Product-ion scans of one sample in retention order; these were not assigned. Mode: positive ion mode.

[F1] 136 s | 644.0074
213.162,2.96%
237.069,2.96%
245.935,3.41%
246.913,3.07%
247.896,3.19%
248.917,4.10%
270.043,2.84%
275.155,2.96%
287.948,2.96%
290.923,2.62%
340.905,3.41%
352.999,2.62%
373.133,2.62%
412.841,3.19%
436.013,2.96%
453.983,3.75%
455.990,4.55%
477.530,3.87%
518.009,4.44%
555.582,2.84%
559.077,2.73%
562.010,5.69%
582.014,5.12%
602.024,35.38%
602.682,3.98%
603.045,6.37%
622.031,5.58%
637.962,2.84%
639.951,2.96%
640.289,3.87%
641.006,30.59%
641.200,2.84%
641.238,4.66%
641.496,12.85%
641.763,3.19%
644.010,100.00%

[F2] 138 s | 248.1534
91.056,5.55%
98.086,4.55%
101.069,5.74%
104.059,4.16%
107.048,11.29%
112.108,19.21%
113.116,6.73%
120.061,4.16%
121.066,5.94%
129.138,6.54%
131.050,10.69%
138.061,5.15%
141.068,5.15%
146.163,5.74%
147.046,6.14%
149.001,4.55%
155.115,40.41%
156.092,6.73%
156.128,5.94%
161.062,6.54%
166.044,4.16%
173.007,4.36%
174.054,5.55%
176.144,4.55%
191.915,4.95%
193.116,5.55%
211.109,5.94%
212.178,4.55%
225.091,100.00%
226.074,8.51%
226.097,29.71%
226.150,5.35%
227.148,12.28%
229.204,25.95%
240.139,16.64%
248.153,85.16%

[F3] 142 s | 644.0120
99.988,2.73%
222.064,2.40%
242.055,2.51%
266.926,2.40%
308.990,2.40%
311.164,3.60%
312.969,4.26%
337.210,2.40%
339.039,3.27%
348.409,3.16%
371.414,2.95%
391.098,2.40%
394.954,2.62%
400.079,3.49%
414.066,3.16%
414.945,2.73%
459.977,3.82%
474.549,2.51%
476.078,3.38%
495.288,2.95%
517.070,3.16%
518.001,2.51%
555.166,3.38%
562.008,2.51%
565.000,2.84%
588.262,2.84%
595.921,4.69%
602.022,11.13%
615.762,3.06%
641.007,23.80%
641.220,2.62%
641.465,3.16%
641.511,8.08%
641.994,4.91%
642.510,4.26%
644.013,100.00%

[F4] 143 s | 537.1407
144.094,4.85%
155.120,4.85%
161.022,4.65%
187.004,5.81%
205.015,37.21%
210.008,8.53%
212.008,7.56%
215.056,10.27%
221.010,5.23%
223.030,91.06%
224.031,17.05%
230.059,5.23%
230.936,6.40%
241.039,89.75%
242.047,15.31%
242.983,6.40%
246.044,4.65%
259.049,13.18%
294.958,6.78%
345.070,5.43%
353.065,8.72%
357.084,5.62%
371.019,5.04%
371.081,89.75%
372.086,15.89%
389.092,100.00%
389.801,7.37%
390.094,20.74%
394.210,4.85%
418.011,4.85%
432.073,5.04%
439.074,5.62%
451.677,7.75%
495.187,4.85%
520.522,5.43%
535.148,6.40%

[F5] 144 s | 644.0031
126.051,3.40%
153.071,2.21%
216.919,1.87%
228.974,2.38%
241.037,2.29%
243.116,3.23%
243.915,1.70%
248.983,1.78%
290.158,3.57%
305.233,1.87%
309.971,2.63%
327.187,2.38%
331.000,1.70%
333.071,1.87%
333.971,1.87%
337.983,1.87%
373.965,2.04%
396.106,2.29%
446.141,2.55%
450.224,2.38%
454.133,2.55%
466.569,1.95%
475.987,1.78%
481.297,3.40%
494.061,2.21%
500.979,1.78%
501.038,2.29%
523.544,2.63%
550.153,2.72%
561.998,2.12%
582.019,3.14%
602.022,17.50%
603.018,1.78%
641.004,19.97%
641.506,8.58%
644.010,100.00%

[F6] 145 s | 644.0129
226.973,2.38%
240.054,2.11%
262.084,2.57%
267.062,2.93%
279.116,2.57%
325.075,2.11%
355.219,2.66%
380.063,2.47%
381.994,2.11%
391.087,2.47%
393.031,2.38%
393.978,3.48%
419.110,4.22%
427.699,2.93%
434.951,2.11%
434.986,2.20%
438.070,2.57%
456.987,3.39%
476.994,2.20%
481.951,2.93%
518.007,2.57%
529.354,3.48%
545.855,2.84%
559.085,2.47%
562.018,6.60%
582.037,3.48%
596.145,3.48%
602.023,25.76%
603.015,2.38%
622.022,2.11%
628.308,2.75%
637.961,2.29%
641.005,18.97%
641.504,12.93%
641.996,2.20%
644.011,100.00%

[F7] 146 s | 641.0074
186.965,8.67%
267.001,6.16%
279.978,5.97%
291.943,4.82%
310.120,4.82%
315.057,6.36%
330.155,5.20%
364.907,4.43%
392.191,4.43%
392.388,4.43%
412.409,6.55%
435.993,6.93%
455.988,8.48%
464.875,5.01%
467.094,5.97%
469.881,6.74%
479.970,4.82%
502.893,4.43%
518.210,5.20%
536.587,4.43%
538.007,10.02%
541.990,5.97%
562.015,10.21%
563.002,10.98%
582.028,7.13%
584.770,5.20%
602.019,62.06%
614.072,4.24%
622.029,8.86%
624.219,4.62%
638.898,6.74%
639.290,5.97%
641.002,100.00%

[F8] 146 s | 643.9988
145.042,5.62%
196.096,5.86%
204.974,7.73%
244.925,5.39%
248.981,6.09%
268.980,5.62%
285.076,5.62%
287.949,7.49%
291.947,7.03%
323.954,7.26%
351.013,5.39%
412.010,5.39%
424.873,5.39%
429.695,5.15%
449.138,5.86%
449.186,5.39%
452.764,5.62%
454.987,5.39%
470.028,7.26%
471.897,5.15%
505.527,5.62%
518.016,5.62%
522.008,5.86%
541.998,6.32%
562.005,9.84%
564.869,5.62%
582.027,7.49%
602.022,63.02%
602.998,15.45%
603.033,13.82%
622.031,6.56%
637.860,5.62%
637.960,6.32%
639.975,5.62%
640.489,7.73%
641.004,100.00%

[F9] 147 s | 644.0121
123.039,1.77%
125.008,1.97%
183.957,2.04%
201.233,1.97%
228.975,2.18%
232.012,1.90%
248.942,2.58%
274.930,1.90%
276.173,1.97%
290.931,2.04%
297.988,2.18%
336.154,2.24%
337.110,1.97%
339.036,2.79%
353.972,1.84%
361.021,2.31%
391.949,2.72%
393.971,2.11%
400.935,2.38%
409.204,2.18%
500.994,1.84%
518.000,2.31%
520.039,2.31%
562.003,2.65%
602.017,21.62%
603.045,3.88%
604.035,1.97%
617.971,2.72%
640.930,3.40%
641.003,52.88%
641.161,2.92%
641.262,1.97%
641.504,15.50%
642.000,4.28%
642.286,2.24%
644.013,100.00%

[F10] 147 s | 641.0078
120.996,8.18%
129.097,11.32%
181.067,7.23%
182.974,9.12%
198.958,12.26%
204.973,6.92%
245.937,17.61%
254.933,7.55%
287.944,7.23%
302.095,7.23%
343.019,8.49%
355.966,9.44%
393.981,9.12%
415.986,7.55%
428.224,8.81%
455.980,8.18%
458.123,7.55%
473.012,9.75%
497.009,8.49%
511.935,7.86%
518.990,8.18%
519.047,7.86%
540.008,9.12%
541.993,10.38%
566.016,7.55%
573.588,9.75%
578.164,7.23%
579.959,6.92%
582.037,15.10%
584.351,8.81%
592.077,8.81%
602.019,76.42%
603.019,9.44%
622.048,6.92%
634.963,8.49%
641.004,100.00%

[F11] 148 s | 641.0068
85.032,4.44%
107.050,4.01%
147.013,4.30%
161.062,3.58%
186.958,4.01%
198.150,4.73%
248.043,3.87%
248.915,5.44%
288.990,6.88%
290.984,4.30%
293.201,4.15%
313.921,4.01%
402.177,3.58%
422.109,4.30%
454.002,3.87%
455.985,7.17%
466.962,3.73%
499.989,4.87%
501.983,4.73%
518.007,8.02%
519.992,6.16%
531.936,4.44%
540.003,6.30%
549.577,4.87%
552.011,3.87%
577.961,3.87%
581.969,4.73%
587.264,4.73%
602.026,43.55%
603.021,6.73%
617.970,5.73%
622.028,4.15%
626.698,4.44%
637.950,7.74%
641.004,100.00%

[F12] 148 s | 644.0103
144.009,2.54%
188.972,3.11%
203.989,2.62%
215.107,2.62%
225.989,2.38%
232.908,2.13%
241.956,2.87%
243.938,3.03%
245.909,2.46%
269.970,3.11%
284.942,2.62%
297.089,2.79%
309.950,2.21%
369.001,2.05%
412.137,2.13%
433.061,2.21%
453.992,2.21%
460.048,2.95%
486.238,2.21%
493.029,3.03%
512.260,2.05%
518.707,2.13%
537.995,2.05%
540.001,3.20%
575.095,2.54%
588.358,2.54%
601.970,3.61%
602.021,23.03%
603.015,3.03%
617.951,2.38%
627.232,2.71%
637.973,4.84%
641.005,21.47%
641.389,2.54%
641.499,13.20%
644.011,100.00%

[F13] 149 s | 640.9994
158.997,4.12%
166.957,3.98%
183.151,6.48%
239.928,5.15%
276.107,4.42%
299.060,4.12%
308.712,5.01%
308.990,4.57%
310.937,4.27%
332.930,4.12%
373.971,6.63%
475.018,4.12%
502.946,5.74%
537.945,3.68%
551.313,6.48%
562.022,8.10%
565.041,3.98%
573.163,4.71%
582.013,11.93%
593.304,4.42%
597.955,4.42%
602.022,38.13%
603.029,5.89%
617.966,6.04%
621.226,6.34%
622.031,7.66%
635.926,4.42%
638.227,6.04%
641.008,100.00%

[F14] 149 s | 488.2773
137.059,12.32%
146.066,7.88%
155.120,7.88%
169.054,5.91%
169.099,5.91%
170.059,7.64%
179.007,7.64%
181.081,5.66%
195.099,6.90%
218.967,6.65%
221.126,7.64%
222.113,37.18%
223.118,10.59%
225.050,6.90%
235.146,5.66%
236.050,5.66%
236.127,22.41%
247.114,7.88%
253.146,6.90%
274.044,8.62%
279.143,6.40%
285.065,5.91%
292.178,14.53%
294.193,7.88%
302.985,5.66%
307.198,9.36%
315.166,7.64%
329.010,5.91%
373.065,6.65%
405.110,6.65%
407.211,6.16%
443.288,7.14%
467.207,5.66%
471.286,9.61%
486.733,7.88%
488.280,100.00%

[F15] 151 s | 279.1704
101.051,8.65%
105.069,5.09%
109.046,6.36%
120.082,100.00%
121.061,8.14%
121.080,4.07%
121.099,5.85%
132.107,12.98%
133.100,6.11%
150.052,8.65%
161.082,5.60%
169.913,6.87%
170.935,4.83%
179.045,5.60%
182.082,7.64%
185.913,7.38%
186.992,5.85%
201.044,4.32%
207.008,5.60%
207.173,4.58%
215.143,5.60%
220.100,5.60%
231.049,6.36%
231.929,11.19%
232.174,4.83%
232.976,6.11%
233.167,11.71%
237.024,5.85%
254.887,6.11%
256.942,6.36%
259.099,8.40%
260.037,5.34%
263.250,8.40%
279.173,52.69%

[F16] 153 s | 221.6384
84.958,2.25%
105.039,3.59%
107.048,100.00%
108.057,4.41%
112.114,2.87%
139.099,2.25%
140.104,2.87%
149.065,2.66%
161.050,3.07%
162.079,2.25%
162.997,2.05%
167.023,3.07%
171.157,3.59%
173.014,2.97%
177.011,2.87%
200.976,2.87%
206.118,31.05%
207.115,5.22%
208.118,2.25%

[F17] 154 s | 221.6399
91.057,2.81%
100.076,3.10%
105.045,3.70%
107.049,100.00%
108.052,13.31%
112.113,2.37%
124.077,2.51%
149.058,3.92%
152.101,2.59%
176.986,3.55%
195.065,2.14%
205.126,2.59%
206.117,40.80%
207.120,14.27%
212.135,2.37%

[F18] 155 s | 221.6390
100.075,5.61%
107.049,100.00%
108.085,2.69%
121.060,4.66%
130.066,2.04%
149.056,7.50%
190.060,2.33%
200.044,2.62%
206.119,47.19%
207.118,13.48%

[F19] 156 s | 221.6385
79.054,3.70%
104.852,3.39%
107.018,4.93%
107.050,100.00%
108.051,8.42%
110.057,2.16%
121.064,15.09%
124.076,2.36%
134.095,2.16%
146.034,3.29%
148.116,3.08%
152.956,2.57%
161.117,2.67%
164.985,2.26%
165.068,2.05%
179.893,3.49%
188.123,3.29%
190.060,4.72%
193.003,4.11%
196.030,3.70%
197.011,2.46%
198.969,3.39%
199.064,12.12%
199.997,2.16%
206.118,38.60%
206.166,2.05%
207.123,6.67%
213.042,2.26%
215.022,2.36%

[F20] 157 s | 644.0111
147.073,4.72%
167.104,2.94%
178.087,2.83%
247.937,3.36%
259.100,2.73%
274.917,2.83%
285.991,2.73%
300.950,2.94%
310.942,3.25%
390.024,3.25%
404.034,3.15%
405.207,3.25%
419.819,4.09%
453.183,3.67%
474.028,3.15%
483.833,3.46%
512.482,3.15%
517.999,3.78%
520.016,3.04%
522.764,2.83%
531.236,3.99%
540.009,4.30%
542.007,3.46%
562.000,8.39%
582.011,7.87%
597.158,3.36%
602.029,15.32%
603.020,9.76%
619.960,3.25%
630.998,3.46%
639.906,3.04%
640.948,2.94%
641.005,28.44%
641.502,14.59%
642.300,3.25%
644.008,100.00%

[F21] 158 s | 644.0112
159.123,2.47%
186.963,2.19%
192.038,2.56%
228.907,2.38%
246.930,2.93%
257.901,3.02%
267.926,2.47%
268.974,2.47%
270.979,2.19%
296.944,2.93%
331.093,2.83%
371.229,4.39%
371.967,3.84%
373.965,3.75%
388.901,2.19%
393.155,3.38%
396.154,3.11%
448.680,2.29%
455.989,5.94%
495.921,2.29%
501.988,3.02%
540.009,4.93%
540.844,2.56%
541.980,2.29%
559.943,2.83%
602.020,19.02%
603.041,3.66%
622.030,2.47%
637.976,3.75%
640.630,2.38%
640.995,23.77%
641.225,5.39%
641.510,11.15%
641.966,3.20%
642.012,5.30%
644.011,100.00%

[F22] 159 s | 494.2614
84.073,6.57%
116.069,9.34%
120.081,5.55%
154.926,6.57%
159.093,6.31%
160.923,6.06%
163.080,5.55%
164.990,6.06%
166.072,6.57%
182.066,6.57%
183.146,5.55%
191.020,6.31%
213.097,12.88%
213.194,5.30%
216.115,7.07%
275.066,5.55%
296.979,5.81%
310.149,7.57%
313.277,5.30%
341.185,6.57%
347.176,5.55%
357.064,5.81%
357.231,5.30%
376.144,6.31%
382.194,6.82%
396.096,7.57%
416.933,7.32%
421.242,5.55%
424.188,5.55%
441.063,9.09%
449.207,5.55%
450.842,9.59%
459.683,7.07%
475.444,7.83%
477.324,7.32%
494.264,100.00%

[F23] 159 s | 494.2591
127.040,4.74%
159.005,6.77%
165.065,6.32%
169.100,5.64%
181.028,4.74%
225.082,4.51%
225.127,4.51%
228.124,4.74%
229.115,4.51%
230.016,5.87%
241.123,9.70%
243.987,4.97%
251.042,6.09%
252.934,5.87%
253.129,6.77%
259.059,5.19%
270.965,4.97%
285.157,9.25%
295.163,7.00%
311.148,5.42%
316.996,6.77%
330.149,8.58%
337.106,4.51%
350.984,4.51%
357.155,4.51%
363.079,5.42%
377.931,4.97%
378.978,5.42%
413.984,7.45%
422.110,9.48%
447.238,4.51%
448.050,4.97%
462.885,4.74%
466.263,5.19%
483.283,6.32%
494.266,100.00%

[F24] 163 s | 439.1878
84.962,7.25%
90.055,6.75%
110.858,6.00%
119.043,8.75%
120.056,10.75%
129.093,5.50%
130.052,7.75%
141.010,6.50%
173.059,6.50%
189.068,7.75%
201.054,50.73%
220.036,6.25%
229.052,6.00%
230.987,5.75%
248.041,7.50%
251.061,6.75%
256.059,18.25%
264.089,7.25%
265.090,9.75%
291.066,6.75%
291.741,10.00%
293.076,9.50%
320.094,5.75%
323.091,54.98%
324.094,13.50%
327.194,6.50%
348.153,9.75%
354.686,7.50%
369.251,5.75%
375.950,8.25%
394.261,8.50%
420.243,5.75%
422.168,12.25%
423.156,7.50%
425.251,7.75%
439.190,100.00%

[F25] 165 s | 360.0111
85.028,57.50%
86.096,100.00%
98.984,72.49%
120.066,74.97%
129.104,92.50%
130.062,72.49%
151.005,52.48%
162.064,70.01%
165.055,52.48%
175.057,74.97%
185.065,55.02%
185.984,97.52%
188.072,57.50%
207.915,59.98%
208.000,57.50%
238.131,52.48%
241.158,59.98%
245.937,70.01%
263.127,64.99%
276.972,64.99%
323.166,77.51%
327.046,87.49%
329.932,90.02%
331.157,85.01%
331.944,62.51%
335.008,79.99%
335.204,59.98%
337.203,79.99%
339.226,92.50%
341.161,70.01%
342.151,74.97%
343.123,87.49%
343.167,52.48%
344.214,55.02%
347.996,74.97%

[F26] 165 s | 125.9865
84.959,100.00%
102.970,31.18%
120.973,9.12%

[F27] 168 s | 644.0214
186.111,5.69%
204.080,6.91%
221.117,8.74%
248.914,5.89%
263.087,5.69%
266.919,7.11%
268.986,5.69%
309.951,6.10%
312.366,5.69%
328.987,5.69%
335.178,8.13%
337.118,6.30%
350.937,5.49%
435.988,9.76%
477.991,5.69%
518.008,7.32%
519.961,7.73%
521.997,6.91%
542.010,8.94%
578.139,8.34%
582.013,11.99%
583.179,5.29%
597.683,5.29%
602.029,44.51%
603.034,11.99%
610.604,5.69%
622.035,9.55%
630.578,6.10%
631.004,5.49%
637.963,8.34%
639.963,7.52%
640.945,6.50%
641.002,100.00%
641.275,13.62%
641.510,23.18%
642.000,10.77%

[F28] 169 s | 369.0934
81.048,51.61%
124.116,46.78%
130.089,54.83%
144.950,46.78%
167.967,40.33%
198.123,53.22%
201.050,41.94%
204.941,43.55%
207.156,53.22%
225.994,38.72%
226.114,56.45%
226.973,41.94%
227.924,38.72%
229.925,88.72%
247.930,100.00%
252.898,56.45%
275.946,38.72%
279.133,40.33%
288.011,43.55%
289.953,50.00%
296.934,59.67%
297.118,43.55%
312.001,48.39%
312.283,48.39%
313.726,48.39%
316.938,61.28%
331.959,40.33%
339.003,40.33%
353.091,46.78%
353.233,69.34%
360.013,98.39%
362.370,38.72%

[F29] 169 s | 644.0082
152.094,1.82%
203.970,1.35%
227.147,1.59%
229.923,1.35%
231.051,1.45%
234.980,1.31%
237.140,1.31%
254.928,1.87%
319.189,1.40%
329.151,1.59%
332.034,1.73%
334.136,1.31%
355.059,1.31%
395.991,1.63%
418.046,1.63%
437.981,2.38%
501.963,1.49%
504.423,1.31%
519.989,1.40%
522.013,1.91%
548.150,1.49%
562.007,4.01%
582.020,3.12%
601.804,1.73%
601.964,2.24%
602.018,16.98%
602.085,1.73%
603.032,2.94%
622.022,1.68%
631.270,1.35%
641.005,21.74%
641.502,4.66%
641.757,2.05%
641.999,1.91%
642.368,1.31%
644.008,100.00%

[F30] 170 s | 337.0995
83.084,48.83%
87.099,62.77%
126.021,44.18%
179.001,41.88%
180.014,67.45%
180.969,46.52%
184.102,72.12%
204.843,44.18%
213.017,62.77%
217.026,67.45%
233.167,60.49%
244.174,48.83%
270.969,60.49%
271.766,69.78%
277.025,74.40%
279.223,58.15%
284.881,51.17%
295.192,41.88%
327.063,67.45%
331.214,100.00%
335.194,53.51%

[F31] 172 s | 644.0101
163.008,3.09%
212.909,2.13%
215.141,2.06%
397.912,2.45%
407.963,1.80%
446.070,2.00%
462.311,2.38%
491.160,2.19%
499.994,2.19%
518.005,2.32%
532.914,1.74%
535.144,1.93%
538.010,2.51%
553.890,1.93%
562.023,2.32%
563.009,2.19%
564.996,1.74%
581.231,2.13%
582.011,1.93%
596.420,3.16%
602.028,9.85%
603.032,2.64%
609.228,1.93%
622.012,1.93%
623.213,2.13%
637.982,2.06%
640.908,2.32%
641.003,34.33%
641.166,2.00%
641.444,2.19%
641.504,3.80%
641.617,2.13%
641.797,1.80%
641.873,2.25%
641.980,2.25%
644.011,100.00%

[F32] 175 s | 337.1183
101.108,82.06%
120.012,82.06%
124.077,56.40%
126.098,100.00%
136.074,82.06%
164.073,94.86%
179.073,69.20%
182.076,94.86%
184.883,58.97%
197.077,58.97%
209.989,51.29%
212.916,66.62%
220.101,66.62%
264.164,48.71%
273.139,82.06%
279.185,69.20%
296.094,64.08%
304.912,43.57%
311.170,53.83%
313.054,43.57%
319.214,82.06%
329.971,84.63%
332.215,51.29%

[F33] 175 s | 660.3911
86.099,16.17%
129.104,6.29%
130.085,6.07%
185.091,20.00%
203.103,14.61%
203.994,5.84%
228.133,8.54%
236.112,6.07%
268.923,7.19%
285.963,7.64%
298.174,6.07%
318.156,6.07%
353.927,5.84%
387.227,6.29%
412.232,6.96%
412.473,6.52%
428.261,9.66%
486.706,6.74%
493.280,6.96%
517.353,6.07%
528.161,6.96%
529.294,15.05%
561.996,8.54%
563.350,6.96%
584.075,6.29%
591.193,7.19%
602.030,26.07%
622.024,15.05%
639.355,6.29%
641.000,41.36%
641.502,9.66%
650.007,11.91%
651.026,18.20%
652.019,11.69%
658.328,6.07%
660.391,100.00%

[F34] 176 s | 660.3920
130.088,8.42%
149.068,6.65%
159.080,7.54%
175.104,6.87%
185.091,9.09%
195.853,7.32%
215.113,7.10%
226.156,9.98%
277.117,6.87%
290.148,7.10%
329.185,6.65%
346.213,7.32%
363.233,9.75%
402.240,8.42%
411.207,6.65%
414.959,6.87%
449.089,7.76%
473.187,11.53%
477.991,6.65%
491.278,7.10%
493.275,7.98%
501.312,9.31%
504.570,7.32%
510.190,6.87%
520.863,6.87%
529.302,7.10%
531.308,6.43%
532.946,7.32%
550.742,7.54%
602.009,13.31%
603.028,7.10%
622.043,7.98%
623.036,6.43%
633.495,7.10%
641.003,29.05%
660.390,100.00%

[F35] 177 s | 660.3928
129.104,10.51%
157.099,11.52%
160.068,13.56%
185.094,31.18%
187.154,11.19%
194.051,9.83%
198.092,11.87%
198.121,10.17%
203.110,16.27%
228.136,25.76%
288.184,10.17%
298.171,15.26%
299.183,11.19%
299.203,14.92%
314.092,11.87%
327.205,15.93%
332.097,10.51%
332.171,9.83%
350.185,12.20%
366.225,10.85%
398.212,13.90%
432.948,10.85%
454.550,9.83%
455.990,20.00%
458.296,11.87%
484.065,10.85%
499.153,10.85%
529.295,30.52%
546.102,13.22%
602.016,27.47%
602.048,21.02%
633.780,10.85%
640.998,58.64%
641.511,18.31%
642.510,13.22%
660.387,100.00%

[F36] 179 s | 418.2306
86.095,7.24%
125.033,3.33%
147.090,3.19%
152.047,4.78%
162.924,4.93%
163.099,3.33%
166.085,3.48%
167.089,3.62%
178.083,4.20%
179.099,4.06%
193.096,4.06%
206.910,3.33%
207.067,4.49%
207.118,7.97%
232.094,4.49%
234.119,3.62%
253.044,3.19%
259.144,3.33%
261.052,3.91%
269.108,4.20%
293.152,19.86%
294.153,46.24%
294.309,4.35%
295.165,8.12%
332.186,3.62%
338.902,4.35%
344.877,3.33%
351.890,3.77%
357.127,3.77%
358.077,4.20%
371.886,4.78%
388.855,4.20%
406.229,4.20%
415.686,4.20%
416.246,4.35%
418.236,100.00%

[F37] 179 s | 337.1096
95.085,3.82%
135.070,4.06%
137.060,4.30%
140.982,5.97%
140.998,4.77%
144.035,6.20%
165.051,5.49%
170.091,4.53%
183.117,6.68%
198.944,4.53%
201.116,11.93%
230.081,4.77%
231.042,5.49%
231.092,4.06%
234.954,5.01%
240.946,4.53%
242.135,4.06%
248.150,11.69%
259.093,9.07%
268.029,5.25%
274.890,6.68%
275.123,5.25%
280.946,6.68%
285.882,5.25%
301.186,4.30%
302.029,4.53%
303.993,3.82%
304.084,5.01%
304.668,7.87%
313.184,4.53%
318.945,6.20%
319.124,5.01%
319.191,4.77%
331.217,15.04%
337.105,100.00%

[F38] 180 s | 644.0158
126.091,2.07%
221.744,1.70%
247.935,1.95%
248.930,1.70%
274.932,2.01%
290.938,2.92%
312.183,2.01%
315.170,2.07%
331.960,1.70%
339.124,1.64%
416.224,1.83%
435.982,3.53%
450.035,1.89%
459.245,2.37%
466.668,1.89%
471.207,2.13%
484.699,1.89%
497.093,1.70%
519.992,2.49%
520.037,1.64%
528.681,2.49%
549.818,1.70%
563.549,1.89%
582.962,2.01%
597.973,1.70%
602.020,13.27%
602.974,1.95%
603.026,3.29%
622.022,1.89%
637.974,2.37%
641.007,26.59%
641.115,2.01%
641.359,2.19%
641.508,8.58%
642.024,2.31%
644.010,100.00%

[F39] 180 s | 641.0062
86.100,8.67%
127.988,6.63%
175.952,7.91%
197.130,9.19%
215.140,6.38%
246.067,6.88%
260.961,6.63%
266.925,7.65%
268.929,6.63%
274.929,6.63%
289.893,6.63%
292.935,9.44%
308.973,6.63%
311.236,9.19%
329.220,7.65%
332.106,6.63%
344.060,7.65%
373.960,8.67%
384.849,8.16%
393.968,10.21%
407.050,7.91%
419.381,7.40%
482.807,9.19%
501.991,9.19%
503.061,8.16%
515.140,7.40%
564.872,7.14%
582.014,16.58%
602.020,27.54%
603.022,17.09%
617.981,11.48%
621.992,8.16%
622.019,12.76%
629.703,6.88%
638.390,20.15%
641.006,100.00%

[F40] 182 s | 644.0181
219.121,3.26%
230.970,3.76%
233.070,3.89%
238.158,3.76%
247.935,4.89%
248.972,3.01%
250.946,4.89%
266.924,6.65%
326.956,2.89%
329.012,4.27%
334.955,3.14%
342.957,4.02%
352.957,3.39%
394.890,2.89%
408.048,3.01%
412.275,2.89%
413.999,5.52%
440.322,3.64%
440.987,3.64%
455.951,6.77%
479.914,4.02%
480.991,3.14%
518.007,7.65%
520.006,3.64%
521.167,3.01%
547.293,4.02%
550.234,3.89%
563.436,4.27%
569.073,3.01%
602.019,14.17%
603.026,4.39%
618.814,3.14%
639.986,3.64%
641.007,51.56%
641.498,24.60%
644.014,100.00%

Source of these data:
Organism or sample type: Homo sapiens
Instrument: impact
Study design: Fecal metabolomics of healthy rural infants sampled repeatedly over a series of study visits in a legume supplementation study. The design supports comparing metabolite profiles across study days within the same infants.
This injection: clinical group: healthy; extract: ethanol-water (9:1); method: C18 reverse phase, ESI positive, Maxis Impact HD; material: feces; time: day 18
Project: Malawi Legume Study
